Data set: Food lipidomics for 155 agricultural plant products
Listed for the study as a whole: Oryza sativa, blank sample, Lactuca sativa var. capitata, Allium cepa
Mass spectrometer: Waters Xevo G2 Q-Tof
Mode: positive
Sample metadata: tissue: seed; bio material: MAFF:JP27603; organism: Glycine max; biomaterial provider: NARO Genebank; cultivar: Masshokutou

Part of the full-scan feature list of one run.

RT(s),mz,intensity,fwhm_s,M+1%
383,911.9421,6.3e2,8,-
385,990.8065,2.3e3,37,62
385,942.7731,1.4e3,15,-
387,853.6329,1.1e3,12,-
387,758.5726,7.5e2,15,-
387,1048.7998,6.1e2,14,-
389,958.7866,1.9e3,18,-
389,899.7610,1.6e3,8,-
389,251.1883,1.1e3,15,-
389,129.1046,8.5e2,16,-
391,920.7635,2.0e3,17,-
391,965.7829,1.7e3,27,-
391,1002.8143,1.4e3,18,66
391,992.7856,1.3e3,16,52
391,1001.8365,1.1e3,29,-
391,988.8255,8.6e2,12,-
391,201.1158,8.3e2,12,-
393,427.3800,1.2e3,98,-
395,970.7866,1.2e3,16,-
395,996.7980,8.5e2,24,-
395,1042.8284,5.9e2,22,-
395,195.1207,5.8e2,33,-
396,951.7940,2.1e3,16,-
396,1025.8216,2.0e3,33,-
396,228.1921,1.1e3,26,-
396,932.6460,6.8e2,10,-
399,881.7612,2.0e3,8,-
399,1028.8454,1.8e3,16,55
399,895.7548,1.7e3,27,-
399,912.5249,1.6e3,15,-
399,1042.8518,1.3e3,10,-
399,968.8146,9.7e2,12,56
399,1043.8744,7.8e2,10,-
399,871.7207,7.3e2,29,-
399,997.8134,6.0e2,20,-
401,983.8042,2.0e3,10,-
401,913.5675,1.3e3,14,-
401,913.5145,8.7e2,12,-
401,847.6995,7.5e2,14,-
401,1031.8366,6.7e2,14,-
401,912.4285,5.7e2,10,-
403,848.7244,1.9e3,12,-
403,907.6760,1.4e3,18,-
403,1000.8358,1.2e3,10,-
403,1017.8309,7.1e2,10,-
405,979.7520,2.3e3,18,-
405,901.7754,1.7e3,18,-
405,992.8303,1.5e3,17,-
407,988.8418,1.2e3,8,-
407,1030.8428,1.1e3,19,-
407,993.8117,1.0e3,17,-
407,399.3464,9.6e2,106,-
407,966.7750,8.9e2,11,-
407,151.0965,8.6e2,33,-
407,1044.8665,5.7e2,19,-
408,960.8061,1.5e3,13,-
408,959.8460,8.2e2,13,-
410,967.8022,1.7e3,15,-
410,909.6797,1.5e3,15,-
410,190.9588,1.2e3,39,-
410,1018.8358,9.7e2,23,-
410,1030.8883,7.9e2,15,-
410,726.6226,7.8e2,21,-
410,894.6771,6.8e2,15,-
413,980.7852,2.1e3,12,-
413,912.6201,1.7e3,13,-
413,871.7541,9.8e2,15,-
413,994.8014,8.6e2,12,-
415,1026.8299,2.3e3,10,78
415,948.7766,1.6e3,15,-
415,915.6120,1.3e3,12,-
415,989.8024,7.0e2,12,-
415,973.8018,6.3e2,10,-
417,917.7006,1.4e3,14,-
417,1014.8347,8.5e2,13,-
417,923.7793,7.2e2,17,-
417,998.8303,6.8e2,19,-
420,984.8020,2.2e3,56,-
420,1031.8637,1.2e3,21,-
420,1044.8615,1.1e3,7,-
420,1002.8427,9.5e2,25,-
420,1020.8367,5.9e2,20,-
422,1007.8330,6.8e2,15,-
423,876.7529,1.3e3,22,-
423,986.8128,7.5e2,21,-
423,444.4053,6.6e2,19,-
425,715.5085,6.5e2,22,-
426,945.7914,1.8e3,8,-
426,916.5610,1.2e3,8,-
426,1006.8567,7.6e2,23,-
428,1002.8263,2.0e3,9,47
428,920.7984,1.9e3,14,-
428,983.8238,9.3e2,24,-
428,974.8150,7.2e2,16,-
428,114.0921,5.8e2,31,-
430,1029.8624,2.3e3,15,-
430,996.7885,8.1e2,10,-
430,987.8039,7.8e2,15,-
430,877.7449,7.1e2,14,-
430,914.5310,6.4e2,12,-
432,968.8140,2.2e3,8,56
432,1028.8324,1.7e3,10,-
432,949.7851,1.5e3,11,46
432,1042.8754,1.1e3,15,-
432,782.5665,7.2e2,17,-
434,982.8135,1.8e3,13,-
434,1000.8241,9.4e2,13,-
434,420.3225,9.2e2,10,-
434,991.8254,5.9e2,18,-
436,983.8021,2.1e3,11,-
436,874.7452,2.0e3,13,-
436,1029.8463,1.9e3,11,-
436,228.1963,1.7e3,42,-
436,914.6294,1.4e3,16,-
436,973.8249,7.1e2,18,-
437,937.8306,1.3e3,13,-
437,188.9560,1.2e3,15,-
437,1032.8762,1.1e3,25,66
437,838.6932,1.1e3,10,-
437,169.0836,9.8e2,15,-
437,444.3967,6.5e2,47,-
437,908.7692,6.4e2,11,-
439,937.7200,2.3e3,15,75
439,875.7724,2.1e3,13,-
439,916.6180,1.8e3,9,-
439,123.0777,9.4e2,7,-
439,193.1410,7.4e2,15,-
439,964.8426,6.2e2,23,-
441,962.8389,1.8e3,19,-
441,935.8310,1.4e3,8,-
441,190.9606,1.2e3,23,-
441,871.7430,1.2e3,15,-
441,907.8004,9.9e2,21,-
443,912.6523,1.8e3,10,-
443,872.7449,1.1e3,14,-
443,867.6962,9.7e2,12,-
443,211.1343,8.8e2,27,-
443,714.5119,8.8e2,15,-
445,967.8098,8.4e2,16,-
447,1004.8395,2.3e3,16,-
447,972.8156,1.6e3,8,-
447,188.9598,1.3e3,67,-
447,167.1048,6.0e2,23,-
449,880.7178,1.8e3,14,-
449,915.5957,1.4e3,14,-
449,103.1096,1.1e3,25,-
449,880.7654,1.0e3,17,-
449,925.7745,9.5e2,17,-
449,395.3645,6.3e2,19,-
451,1031.8521,2.2e3,6,-
451,988.8502,2.2e3,25,-
451,1044.8772,2.1e3,12,-
451,985.8112,2.1e3,18,-
451,1030.8600,2.0e3,12,-
451,858.7597,1.5e3,12,-
451,939.7233,1.1e3,33,-
451,952.8013,7.5e2,14,-
453,427.3784,1.3e3,22,-
453,871.6768,1.3e3,12,-
453,129.1040,9.0e2,46,-
453,690.5099,8.2e2,71,-
453,420.3247,7.6e2,18,-
453,900.7985,7.0e2,14,-
453,999.8430,6.1e2,14,-
453,1025.8297,6.0e2,33,-
455,170.1296,2.1e3,209,-
455,227.1283,1.1e3,10,-
455,877.7783,9.3e2,12,-
455,155.1087,6.1e2,10,-
455,371.3142,5.7e2,22,-
457,908.7414,1.7e3,14,-
457,885.7642,1.4e3,8,-
457,1002.8457,7.8e2,27,-
457,981.8283,5.8e2,14,-
459,983.8074,2.3e3,12,-
459,976.7914,1.3e3,9,-
459,966.7782,1.2e3,8,-
459,190.9572,1.1e3,25,-
459,989.8273,7.8e2,14,-
461,906.8071,2.1e3,20,-
461,964.7795,1.9e3,8,-
461,890.6150,1.2e3,9,-
463,948.7618,1.6e3,15,-
463,946.7391,1.2e3,13,-
463,988.8402,1.0e3,13,-
465,904.7961,2.3e3,23,-
465,990.8554,1.6e3,13,-
465,974.8387,1.2e3,15,-
465,309.2278,7.8e2,8,-
465,970.7945,6.7e2,12,-
467,922.8471,2.0e3,23,-
467,947.7644,1.6e3,8,-
467,444.4076,6.9e2,13,-
469,930.8174,2.0e3,19,-
469,714.5052,1.3e3,13,-
469,1032.8793,1.2e3,15,99
472,708.6236,1.9e3,9,-
472,195.1235,7.1e2,21,-
474,1016.8905,8.0e2,13,-
474,706.6387,7.7e2,15,-
476,877.6264,1.5e3,15,-
476,935.6132,6.2e2,13,-
476,995.8062,5.9e2,11,-
478,899.5430,1.6e3,8,-
478,877.4849,1.5e3,8,-
480,982.7993,1.3e3,19,-
482,901.7145,1.5e3,19,-
482,973.8189,1.2e3,15,-
482,996.8513,7.5e2,6,-
484,419.3161,2.0e3,11,-
484,948.7784,1.3e3,22,95
484,947.7562,9.8e2,24,-
484,780.7077,8.0e2,9,-
487,968.7983,1.6e3,32,-
487,251.1855,1.3e3,41,-
487,968.8396,8.5e2,26,-
489,948.8334,2.2e3,13,-
489,969.8190,1.9e3,15,-
489,951.8233,1.0e3,13,-
489,869.7710,8.9e2,9,-
491,869.9774,1.0e3,8,-
493,879.8998,1.1e3,19,-
493,879.1843,1.0e3,19,-
495,1040.6452,1.2e3,11,-
495,879.3775,1.0e3,13,-
497,881.7523,1.5e3,15,-
497,951.7902,1.4e3,11,-
497,984.8203,8.4e2,19,-
497,981.8223,6.8e2,19,-
500,903.7788,1.0e3,11,-
500,903.7365,9.5e2,17,-
504,708.6607,2.1e3,8,-
504,971.8033,2.0e3,15,-
504,955.8124,1.6e3,22,-
506,946.8111,1.4e3,15,-
506,928.8421,9.6e2,15,-
508,986.8445,8.3e2,21,-
508,958.8528,7.9e2,8,-
510,875.6683,2.2e3,9,-
513,600.5087,1.0e3,11,-
513,882.5990,9.8e2,13,-
513,908.1236,7.4e2,11,-
515,897.1824,1.3e3,6,-
515,954.8212,1.2e3,22,-
515,883.7525,1.2e3,15,-
515,881.6645,7.8e2,22,-
515,103.1112,7.2e2,15,-
517,955.8294,1.7e3,15,60
517,986.8342,1.6e3,13,-
519,969.8070,2.1e3,13,-
519,983.8427,1.1e3,19,-
519,953.8242,9.0e2,24,-
521,170.1296,1.6e3,37,-
521,973.8321,1.4e3,39,-
521,954.8632,9.4e2,15,-
523,974.8590,2.1e3,24,-
523,171.1457,5.9e2,17,-
525,960.8367,6.1e2,15,-
528,948.8290,9.9e2,35,-
530,1018.6559,1.0e3,6,-
534,904.2208,1.6e3,11,-
534,945.8230,1.5e3,15,-
534,1044.6782,1.1e3,11,-
534,906.4050,9.0e2,11,-
536,900.2620,2.3e3,20,-
536,956.8525,2.3e3,17,-
536,1031.8776,1.9e3,11,-
536,884.5290,1.5e3,9,-
538,901.2677,2.3e3,11,-
538,988.8549,1.2e3,13,-
538,899.6296,9.4e2,18,-
538,985.8666,9.1e2,15,-
538,1043.6757,5.8e2,13,-
541,170.1313,1.8e3,21,-
541,922.7318,1.4e3,13,-
543,974.8730,2.4e3,13,-
543,706.6507,1.9e3,8,-
543,955.8414,1.6e3,7,-
543,948.8675,7.4e2,30,83
545,926.6681,1.8e3,15,-
545,976.8732,1.3e3,6,-
545,979.8431,8.0e2,9,-
545,714.5098,7.1e2,26,-
545,149.0261,5.8e2,13,-
547,251.1855,9.9e2,17,-
547,926.5694,7.9e2,15,-
547,871.7680,6.7e2,30,-
549,1007.8807,1.4e3,15,-
551,966.6798,1.8e3,11,-
551,875.7622,1.5e3,13,-
551,933.8358,8.5e2,11,-
551,875.8996,5.8e2,9,-
553,860.7733,1.6e3,11,-
553,993.8529,1.5e3,13,-
553,251.1891,1.2e3,21,-
558,902.3019,2.2e3,11,-
560,605.5447,1.7e3,13,-
560,976.8558,1.5e3,13,-
560,986.8707,1.2e3,17,-
562,947.8359,1.2e3,11,-
562,988.9012,7.7e2,9,-
564,959.8487,1.4e3,25,-
568,690.5025,8.4e2,60,-
568,309.2270,8.4e2,14,-
568,149.0215,8.0e2,13,-
570,409.3806,1.7e3,10,-
570,1045.9083,1.7e3,12,-
570,392.2880,1.7e3,12,-
570,1002.8870,1.2e3,14,-
570,228.1978,1.1e3,25,-
570,929.1837,1.1e3,12,-
570,129.1037,9.8e2,31,-
570,1017.6929,8.9e2,8,-
570,195.1240,6.4e2,38,-
572,708.6590,1.8e3,8,29
572,279.1591,1.4e3,17,-
572,894.7474,9.8e2,19,-
572,207.1586,6.3e2,8,-
576,935.8601,1.3e3,15,-
576,862.7902,7.4e2,8,-
576,962.8734,6.6e2,21,-
576,720.6621,6.4e2,15,-
578,831.7159,1.3e3,12,-
583,908.1891,2.0e3,9,-
583,887.8091,1.5e3,13,-
583,1036.9411,1.0e3,9,-
583,603.5390,9.6e2,11,-
583,978.8668,7.7e2,31,-
585,1035.9230,2.2e3,13,-
585,926.7565,1.7e3,8,-
585,905.3073,1.5e3,11,63
585,961.8811,1.2e3,21,-
585,1048.7028,7.4e2,11,-
587,959.8633,7.9e2,8,-
589,931.6912,2.2e3,16,-
589,870.7520,7.7e2,12,-
589,929.8218,6.0e2,10,-
591,937.7982,2.0e3,12,-
591,1001.8940,1.9e3,14,53
591,1060.9463,1.7e3,8,-
591,190.9586,1.3e3,91,-
591,988.8897,8.9e2,12,-
591,151.0970,8.1e2,19,-
591,114.0919,5.7e2,10,-
593,251.1839,1.3e3,44,-
593,420.3200,8.4e2,14,-
593,195.1360,7.6e2,16,-
593,182.1890,6.8e2,10,-
595,227.1345,7.6e2,8,-
595,371.3153,7.1e2,21,-
597,877.8115,1.4e3,12,-
597,895.7634,1.3e3,20,-
597,875.7750,1.3e3,12,-
597,427.3740,1.1e3,30,-
597,870.7579,8.2e2,5,43
597,255.1571,6.3e2,12,-
599,1072.9737,1.0e3,12,-
599,894.7657,9.7e2,9,-
599,1176.9969,8.5e2,19,-
599,1012.9183,7.5e2,19,-
599,1044.9090,7.3e2,13,-
599,1041.9213,5.9e2,13,-
601,1073.9351,2.1e3,5,-
601,1000.9200,1.2e3,11,-
601,1012.8809,1.1e3,10,-
601,979.8170,7.6e2,12,-
601,1013.9032,6.4e2,16,-
602,427.3795,1.3e3,31,-
602,399.3522,7.0e2,16,-
602,449.3385,6.0e2,33,-
602,973.9066,5.8e2,7,-
604,995.8819,1.2e3,15,-
604,227.1254,7.9e2,25,-
606,914.7806,5.7e2,12,-
608,905.8299,7.4e2,16,-
608,990.8835,7.1e2,13,-
610,877.7877,6.9e2,25,-
610,102.0929,6.1e2,26,-
612,988.8652,1.0e3,10,44
612,195.1264,8.7e2,10,-
612,1016.9110,7.2e2,20,-
614,955.8105,1.9e3,6,-
614,953.8165,1.3e3,14,-
614,1004.9088,1.2e3,10,-
616,1063.9655,1.2e3,10,-
616,397.3838,9.8e2,12,-
616,1050.9543,7.4e2,10,-
616,1013.9130,5.9e2,14,-
618,989.9204,9.7e2,17,-
620,1008.8930,1.4e3,8,-
620,420.3167,1.2e3,14,-
620,960.6217,1.1e3,12,-
620,1088.9850,9.9e2,11,-
620,207.1608,8.7e2,18,-
620,1179.0063,8.4e2,8,-
620,1180.0341,6.0e2,11,-
620,870.7521,5.8e2,20,-
622,959.7168,2.2e3,9,-
622,1089.9877,1.1e3,9,-
622,1088.9645,7.7e2,23,-
